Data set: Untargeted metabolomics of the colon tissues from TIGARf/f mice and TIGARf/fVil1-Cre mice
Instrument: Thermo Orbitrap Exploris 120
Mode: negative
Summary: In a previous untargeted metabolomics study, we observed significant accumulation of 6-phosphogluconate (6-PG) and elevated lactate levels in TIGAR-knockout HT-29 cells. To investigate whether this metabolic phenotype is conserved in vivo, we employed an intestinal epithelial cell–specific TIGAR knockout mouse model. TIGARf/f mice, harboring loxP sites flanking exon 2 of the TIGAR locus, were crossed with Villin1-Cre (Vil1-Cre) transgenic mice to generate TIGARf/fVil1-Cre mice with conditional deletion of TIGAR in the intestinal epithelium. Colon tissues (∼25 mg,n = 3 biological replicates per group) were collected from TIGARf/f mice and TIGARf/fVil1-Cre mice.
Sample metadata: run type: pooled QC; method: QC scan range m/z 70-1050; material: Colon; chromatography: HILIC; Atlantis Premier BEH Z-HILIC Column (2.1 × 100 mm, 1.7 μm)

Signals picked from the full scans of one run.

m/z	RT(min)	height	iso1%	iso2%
273.8831	5.78	3.5e4	-	-
832.9552	5.78	2.3e4	-	-
559.9386	5.79	4.2e4	-	-
232.0104	5.80	1.9e5	-	-
351.9687	5.80	1.6e5	-	-
335.9956	5.80	1.5e5	-	-
210.0285	5.80	1.4e5	-	-
417.9980	5.80	1.3e5	-	-
120.9808	5.80	1.2e5	-	-
500.0010	5.80	1.1e5	-	-
253.9924	5.80	8.0e4	-	-
433.9724	5.80	7.8e4	-	-
455.9547	5.80	7.0e4	-	-
196.9034	5.80	6.5e4	-	-
192.0179	5.80	5.3e4	-	-
329.9876	5.80	4.6e4	-	-
338.9691	5.80	4.5e4	-	-
641.9415	5.80	4.4e4	-	-
471.9268	5.80	4.4e4	-	-
502.9764	5.80	4.3e4	-	-
436.9467	5.80	4.1e4	-	-
130.0622	5.80	4.1e4	-	-
477.9356	5.80	3.7e4	-	-
314.0135	5.80	3.7e4	-	-
163.9367	5.80	3.6e4	-	-
515.9748	5.80	3.4e4	-	-
283.8954	5.80	2.5e4	-	-
156.9123	5.80	2.2e4	-	-
126.9050	5.81	2.1e5	-	-
582.0044	5.81	6.6e4	-	-
176.8952	5.81	6.4e4	-	-
420.9727	5.81	4.6e4	-	-
664.0070	5.81	3.7e4	-	-
259.0223	5.81	2.0e5	-	-
195.9057	5.81	1.7e5	-	-
408.0023	5.83	1.7e5	-	-
490.0057	5.83	1.4e5	-	-
222.0148	5.83	9.1e4	-	-
328.9744	5.83	7.8e4	-	-
224.9893	5.83	7.0e4	-	-
410.9758	5.83	6.6e4	-	-
385.9375	5.83	5.9e4	-	-
341.9732	5.83	5.4e4	-	-
303.9344	5.83	5.3e4	-	-
549.9435	5.83	5.2e4	-	-
346.9760	5.83	5.0e4	-	-
592.9855	5.83	4.6e4	-	-
510.9826	5.83	4.5e4	-	-
467.9407	5.83	4.4e4	-	-
303.0128	5.83	4.4e4	-	-
259.9707	5.83	3.7e4	-	-
587.9825	5.83	3.5e4	-	-
241.9600	5.83	3.3e4	-	-
301.9556	5.83	3.3e4	-	-
632.0174	5.83	3.0e4	-	-
530.0067	5.83	3.0e4	-	-
631.9470	5.83	2.8e4	-	-
423.9767	5.83	2.7e4	-	-
674.9879	5.83	2.5e4	-	-
344.9474	5.83	2.4e4	-	-
281.9523	5.83	2.4e4	-	-
647.9941	5.83	2.3e4	-	-
304.9791	5.83	2.2e4	-	-
243.9968	5.84	1.0e5	-	-
428.9790	5.84	5.5e4	-	-
304.0055	5.84	3.1e4	-	-
386.0078	5.84	2.8e4	-	-
550.0145	5.84	2.7e4	-	-
718.7894	5.84	2.5e4	-	-
146.9580	5.84	2.5e4	-	-
483.9877	5.84	2.3e4	-	-
319.9829	5.84	2.3e4	-	-
572.0088	5.85	1.0e5	-	-
654.0123	5.85	4.9e4	-	-
736.0151	5.85	3.6e4	-	-
468.0111	5.85	2.7e4	-	-
383.9578	5.85	2.7e4	-	-
653.0233	5.85	2.4e4	-	-
818.0172	5.85	2.4e4	-	-
121.0295	5.85	1.7e5	-	-
467.0345	5.85	1.1e5	-	-
549.0377	5.85	5.4e4	-	-
448.0034	5.85	5.0e4	-	-
552.0125	5.85	2.7e4	-	-
165.0192	5.86	1.9e5	11	-
366.0329	5.86	2.7e4	-	-
708.9371	5.87	2.9e4	-	-
586.0592	5.87	2.7e4	-	-
796.9578	5.88	3.1e4	-	-
110.0247	5.88	2.3e4	-	-
115.0037	5.89	2.2e5	-	-
529.0378	5.89	6.1e4	32	-
259.0224	5.89	1.1e5	-	-
738.9993	5.89	9.0e4	-	-
627.0173	5.89	4.5e4	-	-
629.1342	5.89	3.8e4	-	-
485.0026	5.89	3.1e4	-	-
117.0207	5.89	2.9e4	-	-
289.0329	5.90	5.6e4	-	-
162.9398	5.90	4.4e4	-	-
635.9258	5.90	3.1e4	-	-
732.9808	5.91	4.6e4	-	-
611.0407	5.91	3.6e4	-	-
383.9831	5.91	2.5e4	-	-
314.9300	5.91	2.2e4	-	-
799.0072	5.92	4.2e4	-	-
203.9999	5.92	3.1e4	-	-
526.9878	5.92	3.0e4	-	-
556.9803	5.92	2.4e4	-	-
814.9829	5.92	3.5e4	-	-
368.0055	5.92	2.3e4	-	-
447.0343	5.93	1.4e5	-	-
633.0350	5.93	1.1e5	-	-
554.0062	5.93	7.8e4	-	-
821.0021	5.93	6.3e4	-	-
568.9749	5.93	3.2e4	-	-
146.9583	5.93	2.9e4	-	-
696.9882	5.93	2.8e4	-	-
236.9922	5.93	2.5e4	-	-
611.9639	5.93	2.3e4	-	-
551.0321	5.94	1.7e5	-	-
85.0294	5.94	1.5e5	-	-
129.0193	5.94	1.5e5	-	-
283.0285	5.94	1.4e5	-	-
173.0091	5.94	6.7e4	-	-
219.9775	5.94	5.0e4	-	-
470.0324	5.94	3.8e4	-	-
569.9801	5.94	3.1e4	-	-
717.9280	5.94	2.5e4	-	-
365.0309	5.95	1.1e5	-	-
450.0088	5.95	4.2e4	-	-
649.0087	5.95	3.3e4	-	-
532.0118	5.95	2.5e4	-	-
715.0378	5.95	2.3e4	-	-
635.0019	5.96	6.4e4	-	-
636.0084	5.96	5.7e4	-	-
545.0147	5.96	5.2e4	-	-
717.0045	5.96	5.2e4	49	24
448.0363	5.96	3.4e4	-	-
286.0030	5.96	3.0e4	-	-
836.9757	5.96	2.4e4	-	-
93.0206	5.96	2.1e5	-	-
511.9959	5.96	3.3e4	-	-
146.9734	5.96	3.0e4	-	-
741.9737	5.96	2.8e4	-	-
675.9444	5.96	2.7e4	-	-
634.0386	5.96	2.6e4	-	-
608.9912	5.96	2.5e4	-	-
359.9531	5.96	2.3e4	-	-
656.9963	5.97	1.4e5	16	-
577.9679	5.97	5.5e4	-	-
650.9782	5.97	4.6e4	53	-
714.9543	5.97	4.5e4	-	-
495.9646	5.97	3.8e4	-	-
80.9168	5.97	3.8e4	-	-
730.9284	5.97	2.4e4	-	-
778.9918	5.97	2.3e4	-	-
362.9809	5.98	6.1e4	-	-
552.9989	5.98	5.5e4	-	-
465.9857	5.98	3.0e4	-	-
228.9690	5.98	2.3e4	-	-
128.0353	6.00	2.0e5	-	-
116.9725	6.00	1.6e5	-	-
402.9944	6.00	1.4e5	-	-
76.9700	6.00	4.5e4	-	-
424.9759	6.00	3.5e4	-	-
712.9616	6.00	2.8e4	-	-
524.9950	6.00	2.7e4	-	-
595.0485	6.01	4.7e4	-	-
674.0772	6.01	4.6e4	-	-
570.0802	6.01	2.6e4	-	-
637.9758	6.01	2.4e4	-	-
510.0707	6.02	9.0e4	14	-
204.9882	6.02	5.8e4	-	-
368.9940	6.02	5.1e4	-	-
608.0470	6.02	2.9e4	-	-
756.0798	6.02	2.8e4	-	-
436.0337	6.02	2.8e4	-	-
286.9914	6.02	2.7e4	-	-
428.0675	6.03	6.7e4	-	-
513.0452	6.03	4.0e4	-	-
354.0305	6.03	4.0e4	-	-
677.0512	6.03	2.9e4	-	-
450.9967	6.03	2.9e4	-	-
431.0423	6.03	2.7e4	-	-
242.0798	6.04	8.4e4	-	-
592.0740	6.04	8.1e4	-	-
122.9853	6.04	5.0e4	-	-
338.9881	6.04	4.0e4	-	-
96.9600	6.04	1.5e5	-	-
759.0534	6.04	2.7e4	-	-
130.9922	6.05	3.3e4	-	-
117.0207	6.05	2.9e4	-	-
157.9707	6.06	4.5e4	-	-
146.9736	6.06	2.4e4	-	-
527.9700	6.07	2.5e4	-	-
78.9590	6.08	1.8e5	-	-
96.9696	6.08	1.7e5	-	-
134.0176	6.08	2.7e4	-	-
255.1026	6.08	2.3e4	-	-
118.9419	6.09	7.2e4	-	-
199.0011	6.09	2.5e4	-	-
93.0206	6.10	1.7e5	-	-
117.9287	6.10	1.0e5	-	-
610.9599	6.10	8.4e4	-	-
232.9246	6.10	6.3e4	-	-
692.9629	6.10	4.9e4	-	-
531.9323	6.10	4.6e4	-	-
260.9537	6.10	4.5e4	-	-
260.8825	6.10	3.7e4	-	-
626.9344	6.10	3.4e4	-	-
128.0353	6.11	2.1e5	-	-
446.9530	6.11	1.1e5	-	-
367.9244	6.11	7.1e4	-	-
203.9196	6.11	5.4e4	-	-
181.9376	6.11	5.3e4	-	-
462.9274	6.11	4.0e4	-	-
298.9220	6.11	3.6e4	-	-
176.9005	6.11	3.0e4	-	-
178.9506	6.11	2.4e4	-	-
424.9593	6.11	2.3e4	-	-
322.9407	6.11	2.3e4	-	-
262.8690	6.11	2.2e4	-	-
260.8733	6.12	2.1e5	-	-
364.9495	6.12	1.7e5	16	-
285.9227	6.12	1.6e5	-	-
342.8751	6.12	9.6e4	-	-
216.9094	6.12	7.7e4	-	-
98.9559	6.12	6.9e4	-	-
424.8779	6.12	6.0e4	-	-
506.8822	6.12	5.5e4	-	-
238.8914	6.12	5.2e4	-	-
288.8973	6.12	3.9e4	-	-
258.9038	6.12	3.9e4	-	-
402.8034	6.12	3.6e4	-	-
345.8499	6.12	3.5e4	-	-
276.8470	6.12	3.2e4	-	-
380.8218	6.12	3.1e4	-	-
670.8903	6.12	2.8e4	-	-
240.9376	6.12	2.5e4	-	-
522.9404	6.12	2.5e4	-	-
340.9060	6.12	2.5e4	-	-
604.8611	6.12	2.4e4	-	-
90.0097	6.12	2.4e4	-	-
486.9462	6.12	2.3e4	-	-
528.9565	6.12	9.9e4	-	-
449.9278	6.12	5.2e4	-	-
613.9345	6.12	3.4e4	-	-
588.8875	6.12	3.4e4	-	-
506.9630	6.12	2.9e4	-	-
342.9561	6.12	2.5e4	-	-
288.9496	6.12	2.5e4	-	-
256.9610	6.12	2.4e4	-	-
380.9243	6.12	2.2e4	-	-
115.0037	6.13	1.8e5	-	-
126.9050	6.13	1.8e5	-	-
588.0748	6.13	1.8e5	24	-
276.9314	6.13	3.5e4	-	-
231.1350	6.13	2.8e4	-	-
119.9470	6.14	1.3e5	-	-
610.0568	6.14	4.2e4	-	-
91.0300	6.14	2.7e4	-	-
223.0373	6.15	3.2e4	-	-
224.1656	6.16	2.6e4	-	-
93.0206	6.16	2.0e5	-	-
221.1547	6.16	2.3e4	-	-
367.0273	6.17	2.5e4	-	-
241.0593	6.18	6.1e4	-	-
635.0018	6.18	5.0e4	-	-
468.9452	6.18	3.1e4	-	-
449.0314	6.18	2.6e4	-	-
263.0414	6.18	2.4e4	-	-
78.9188	6.19	4.0e4	-	-
91.0301	6.19	3.3e4	-	-
165.0669	6.19	2.4e4	-	-
259.0223	6.20	1.2e5	-	-
465.9857	6.20	2.3e4	-	-
364.9611	6.20	3.5e4	-	-
173.9574	6.20	2.8e4	-	-
814.9838	6.20	2.5e4	-	-
627.0174	6.21	2.7e4	-	-
712.9623	6.21	2.5e4	-	-
275.0885	6.22	5.3e4	-	-
155.9469	6.22	3.9e4	-	-
630.9590	6.22	3.0e4	-	-
386.9423	6.22	3.0e4	-	-
446.9629	6.22	2.4e4	-	-
741.9739	6.23	3.0e4	-	-
799.0078	6.23	2.8e4	-	-
119.9470	6.24	1.4e5	-	-
635.9269	6.24	2.3e4	-	-
397.1028	6.24	2.3e4	-	-
146.9582	6.24	2.6e4	-	-
590.9671	6.25	7.0e4	-	-
778.9913	6.25	2.2e4	-	-
651.9828	6.26	2.5e4	-	-
732.9811	6.27	3.6e4	-	-
250.9758	6.27	2.4e4	-	-
659.9711	6.28	5.9e4	-	-
388.0289	6.28	5.4e4	-	-
566.9236	6.28	2.5e4	-	-
338.0665	6.29	3.4e4	-	-
386.0330	6.30	6.0e4	-	-
110.0359	6.30	2.4e4	-	-
224.0230	6.30	2.3e4	-	-
606.9396	6.31	2.3e4	-	-
632.9511	6.32	6.7e4	-	-
144.9948	6.32	2.7e4	-	-
177.9030	6.33	2.5e4	-	-
817.9417	6.34	6.8e4	-	-
653.9342	6.34	5.9e4	-	-
565.9266	6.34	3.9e4	-	-
603.9563	6.34	3.5e4	-	-
160.8926	6.34	2.5e4	-	-
693.9640	6.34	2.3e4	-	-
426.0215	6.35	2.2e5	-	-
263.4752	6.35	2.1e5	30	-
713.9503	6.35	1.6e5	39	18
609.9605	6.35	1.6e5	-	-
410.9133	6.35	7.0e4	-	-
634.9287	6.35	6.4e4	-	-
729.9248	6.35	5.9e4	45	-
647.9269	6.35	4.4e4	-	-
571.9333	6.35	4.4e4	-	-
538.9548	6.35	4.3e4	47	-
833.9147	6.35	3.9e4	-	-
751.9124	6.35	3.4e4	-	-
529.9565	6.35	2.6e4	-	-
146.0247	6.35	2.4e4	-	-
239.0596	6.35	2.4e4	-	-
115.0037	6.36	1.6e5	-	-
392.9028	6.36	1.4e5	19	15
735.9396	6.36	1.2e5	20	-
691.9634	6.36	9.2e4	-	-
795.9490	6.36	6.9e4	-	-
192.9113	6.36	6.5e4	-	-
716.9278	6.36	4.6e4	-	-
877.9517	6.36	4.4e4	-	-
612.9468	6.36	4.2e4	-	-
271.0570	6.36	3.8e4	-	-
959.9534	6.36	2.9e4	-	-
317.2850	6.36	2.3e4	-	-
797.9472	6.36	2.3e4	-	-
631.9525	6.36	1.8e5	-	-
707.9400	6.36	5.6e4	27	-
811.9240	6.36	4.2e4	-	-
543.9440	6.36	4.0e4	-	-
694.9375	6.36	3.4e4	-	-
633.9387	6.36	3.3e4	-	-
562.9058	6.36	3.2e4	43	-
669.9055	6.36	3.2e4	-	-
899.9448	6.36	2.9e4	-	-
528.9546	6.36	2.5e4	-	-
820.9181	6.36	2.5e4	-	-
417.0690	6.37	4.0e4	-	-
264.4742	6.37	3.8e4	-	-
738.9149	6.37	3.6e4	-	-
346.0552	6.37	3.1e4	-	-
551.9360	6.37	2.9e4	-	-
560.9378	6.37	2.6e4	-	-
625.9377	6.38	6.4e4	-	-
611.9611	6.38	4.0e4	-	-
402.0104	6.38	3.6e4	-	-
439.0512	6.38	3.2e4	-	-
395.0872	6.39	1.1e5	17	-
796.9537	6.39	3.2e4	-	-
135.0505	6.39	2.9e4	-	-
550.9488	6.40	5.9e4	-	-
220.9958	6.40	2.3e4	-	-
648.9263	6.41	2.4e4	-	-
567.0060	6.42	4.2e4	-	-
154.0623	6.42	2.7e4	-	-
620.0196	6.43	7.4e4	-	-
130.0510	6.43	2.3e4	-	-
742.0678	6.43	1.6e5	24	-
764.0497	6.43	6.0e4	-	-
368.9762	6.43	2.3e4	-	-
117.9287	6.44	9.5e4	-	-
580.9421	6.44	2.5e4	-	-
116.9342	6.45	2.6e4	-	-
93.0206	6.46	2.0e5	-	-
696.9885	6.46	4.0e4	-	-
575.9966	6.46	2.9e4	-	-
634.0386	6.46	2.4e4	-	-
88.0403	6.47	2.1e5	-	-
178.9837	6.47	4.8e4	-	-
411.9902	6.47	2.6e4	-	-
799.0072	6.47	2.5e4	-	-
92.0128	6.47	2.4e4	-	-
738.9994	6.48	8.3e4	22	-
610.1127	6.48	6.8e4	-	-
632.0937	6.48	3.4e4	-	-
196.9943	6.49	8.3e4	-	-
146.9736	6.49	2.8e4	-	-
778.9919	6.49	2.6e4	-	-
651.9825	6.49	2.6e4	-	-
181.0094	6.49	2.3e4	-	-
228.9690	6.50	2.4e4	-	-
304.5526	6.50	2.4e4	-	-
93.0206	6.51	1.8e5	-	-
